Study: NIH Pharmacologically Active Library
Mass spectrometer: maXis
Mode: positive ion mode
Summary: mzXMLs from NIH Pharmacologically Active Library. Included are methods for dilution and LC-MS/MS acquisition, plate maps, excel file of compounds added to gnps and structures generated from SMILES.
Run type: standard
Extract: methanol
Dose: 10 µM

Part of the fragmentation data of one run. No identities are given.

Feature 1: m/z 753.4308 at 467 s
685.432	100
686.428	64
551.316	32
687.446	26
709.365	20
710.373	20
711.381	17
696.357	15
94.063	15
282.897	15
686.512	15
750.981	14
750.550	14
433.958	14
649.438	14
706.369	14
712.379	14
216.155	13

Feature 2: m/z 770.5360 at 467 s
108.080	100
109.077	43
685.421	35
552.334	33
226.938	26
416.938	22
590.704	22
725.367	17
253.133	17
703.471	17
687.437	16
327.081	16
728.662	15
113.071	15
750.486	15
219.168	15
671.302	14
471.267	14

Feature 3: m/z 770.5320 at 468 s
108.081	100
685.421	77
109.078	51
686.448	28
109.052	27
495.292	26
176.211	24
133.983	23
768.848	22
547.323	22
623.615	21
111.092	20
226.947	20
221.052	20
438.269	20
92.106	19
164.982	19
445.251	19

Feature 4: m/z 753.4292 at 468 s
685.436	100
686.428	40
94.066	19
439.198	16
495.271	15
424.249	14
714.389	14
553.206	13
647.599	12
687.438	12
691.409	12
457.867	11
695.309	11
706.352	11
710.395	11
693.913	11
591.871	11
323.292	10

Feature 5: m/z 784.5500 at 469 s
122.096	100
124.087	23
495.264	12
123.093	12
107.073	9
439.202	8
551.320	6
607.383	5
552.328	4
496.274	4
106.066	4
685.440	4
608.387	3
108.078	3

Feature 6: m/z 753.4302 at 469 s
685.436	100
686.436	37
687.447	25
383.135	22
94.064	22
692.416	19
692.927	18
591.367	16
692.473	15
453.284	15
551.333	14
691.914	14
709.376	13
656.815	13
164.089	12
751.061	12
750.437	12
301.164	12

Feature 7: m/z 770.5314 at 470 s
108.081	100
109.077	38
686.442	38
685.428	25
439.212	21
78.911	19
46.938	18
58.046	17
351.279	17
437.757	16
766.538	16
495.260	16
575.905	16
488.812	15
694.396	15
61.089	15
110.096	15
446.445	15

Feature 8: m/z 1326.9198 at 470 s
495.265	100
551.328	92
663.449	85
607.385	80
664.455	68
496.264	51
552.331	48
608.393	35
665.454	32
609.392	19
553.331	18
439.210	16
363.173	13
305.382	10
373.944	10
611.306	10
584.713	9
287.010	9

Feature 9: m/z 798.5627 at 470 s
136.111	100
137.107	32
685.427	26
133.981	24
551.328	16
134.099	15
495.268	15
687.437	15
795.550	15
135.099	14
107.070	14
479.288	14
46.065	13
278.071	13
796.556	13
795.029	12
119.068	12
308.167	12

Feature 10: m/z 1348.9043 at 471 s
685.436	100
686.438	41
687.441	13

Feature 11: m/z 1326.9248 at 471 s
495.263	100
551.328	94
663.454	93
607.387	90
608.397	61
664.455	58
496.272	43
552.329	36
665.455	26
439.197	25
553.318	17
497.275	11
440.200	11
498.275	10
609.391	9
610.416	9
450.171	8
495.342	8

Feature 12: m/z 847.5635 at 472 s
685.428	100
188.108	49
185.113	47
686.432	34
186.120	34
495.285	27
155.074	26
189.168	26
182.177	25
187.127	25
687.411	25
845.610	23
187.100	22
190.157	21
233.170	21
687.447	19
722.379	19
105.059	19

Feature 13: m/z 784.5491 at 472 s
122.096	100
123.095	16
124.087	15
439.200	8
607.391	8
495.263	7
107.071	7
685.437	6
663.453	6
383.139	5
551.322	4
552.350	4
125.084	4
782.534	4
108.076	4
440.204	3
95.875	3
496.264	3

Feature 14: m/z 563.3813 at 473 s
563.376	100
477.298	17
561.397	17
461.900	16
353.673	16
561.445	15
240.150	15
329.148	14
523.350	14
560.352	13
561.013	13
489.291	13
533.447	12
138.141	12
217.154	12
256.179	12
560.411	12
495.235	11

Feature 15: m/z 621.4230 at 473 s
621.423	100
618.471	30
595.377	26
316.039	25
118.095	22
316.188	21
543.330	21
619.412	20
226.957	20
368.242	20
240.968	19
551.521	18
216.923	18
582.913	17
602.792	17
312.293	16
168.067	16
268.904	16

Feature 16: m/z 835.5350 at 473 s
173.077	100
172.109	77
175.123	75
685.435	41
686.450	33
172.197	29
567.362	29
171.095	27
231.192	27
177.047	26
769.698	26
117.091	25
685.940	25
173.106	24
172.134	24
170.119	23
129.986	22
156.141	22

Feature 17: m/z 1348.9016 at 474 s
685.432	100
686.435	50
687.439	12

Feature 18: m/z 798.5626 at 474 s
136.112	100
685.431	32
796.508	24
137.111	22
795.522	21
467.279	20
134.095	19
496.267	19
551.340	17
129.071	15
687.450	15
215.126	13
686.423	13
380.274	13
138.108	12
524.023	12
136.032	12
467.339	11

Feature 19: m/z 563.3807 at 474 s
561.400	100
549.233	88
297.815	79
561.852	67
203.858	65
401.267	64
237.124	62
226.944	61
561.371	61
523.449	59
175.150	58
211.887	56
254.928	50
344.813	50
472.244	50
388.237	48
434.949	47
294.967	44

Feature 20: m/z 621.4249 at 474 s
621.416	100
619.396	35
186.949	25
341.344	24
115.071	23
206.197	22
133.858	20
619.099	20
619.896	20
297.128	20
343.318	20
619.473	20
618.965	19
171.117	18
225.053	18
240.955	18
578.433	18
619.670	18

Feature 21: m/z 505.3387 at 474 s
505.333	100
503.256	25
328.137	19
380.154	15
229.910	15
270.198	15
331.183	14
503.404	14
299.022	13
351.393	13
502.391	13
495.163	12
499.068	11
503.337	7
502.194	6
457.325	4

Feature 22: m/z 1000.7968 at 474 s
607.385	100
495.266	82
551.327	68
664.468	51
685.422	42
663.444	40
608.397	39
341.267	37
337.101	34
338.252	30
440.197	30
338.277	27
496.270	24
609.417	24
552.330	21
96.863	20
234.160	18
257.289	18

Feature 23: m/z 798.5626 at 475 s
136.112	100
134.098	32
137.109	25
685.413	22
495.270	18
138.095	14
796.543	14
780.887	13
495.238	12
764.494	12
136.141	12
607.389	12
466.300	11
797.016	11
136.019	11
463.288	11
448.301	10
405.248	10

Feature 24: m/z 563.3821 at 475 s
563.374	100
561.387	34
541.819	18
186.886	17
158.959	16
371.431	15
560.439	14
561.304	14
174.128	13
440.046	13
189.779	12
420.103	12
368.174	12
382.977	12
177.132	11
266.927	11
547.793	11
299.022	11

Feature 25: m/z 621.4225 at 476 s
621.418	100
618.416	20
347.205	18
619.333	17
430.260	17
302.242	15
340.371	15
409.152	14
497.283	14
619.409	14
619.471	13
337.268	13
341.352	13
519.723	13
533.815	13
584.390	13
133.079	12
238.119	12

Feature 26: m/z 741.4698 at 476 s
685.430	100
495.260	93
496.269	71
439.201	63
686.426	61
607.393	57
383.131	52
608.407	42
440.197	31
686.463	30
327.070	29
663.465	28
534.501	26
739.833	26
738.323	25
720.483	23
294.783	23
738.506	23

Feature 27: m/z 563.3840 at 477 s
561.398	100
232.137	92
561.387	85
539.348	74
329.130	62
489.930	61
193.158	55
253.146	55
208.031	54
250.210	54
363.230	53
365.711	45
560.397	42
299.146	41
561.327	41
447.261	39
523.405	39
561.523	39

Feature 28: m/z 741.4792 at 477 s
495.257	100
552.338	67
607.389	59
439.208	45
496.265	44
685.430	42
686.435	37
739.483	37
551.326	36
608.384	31
440.194	30
239.099	27
117.093	25
412.226	25
684.310	25
551.681	24
435.183	22
739.281	22

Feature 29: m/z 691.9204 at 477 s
688.434	100
689.439	56
622.424	31
360.950	28
552.237	24
353.805	22
257.158	21
496.254	21
626.128	21
459.167	19
527.260	19
605.413	16
664.466	16
475.439	15
551.321	15
670.474	15
464.805	15
516.425	15

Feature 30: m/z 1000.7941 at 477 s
495.265	100
607.394	88
338.338	76
551.328	73
256.258	56
663.455	53
439.206	38
496.264	37
257.264	30
291.892	21
339.339	21
665.477	20
607.478	18
685.422	17
337.101	16
184.898	15
339.278	15
445.251	15
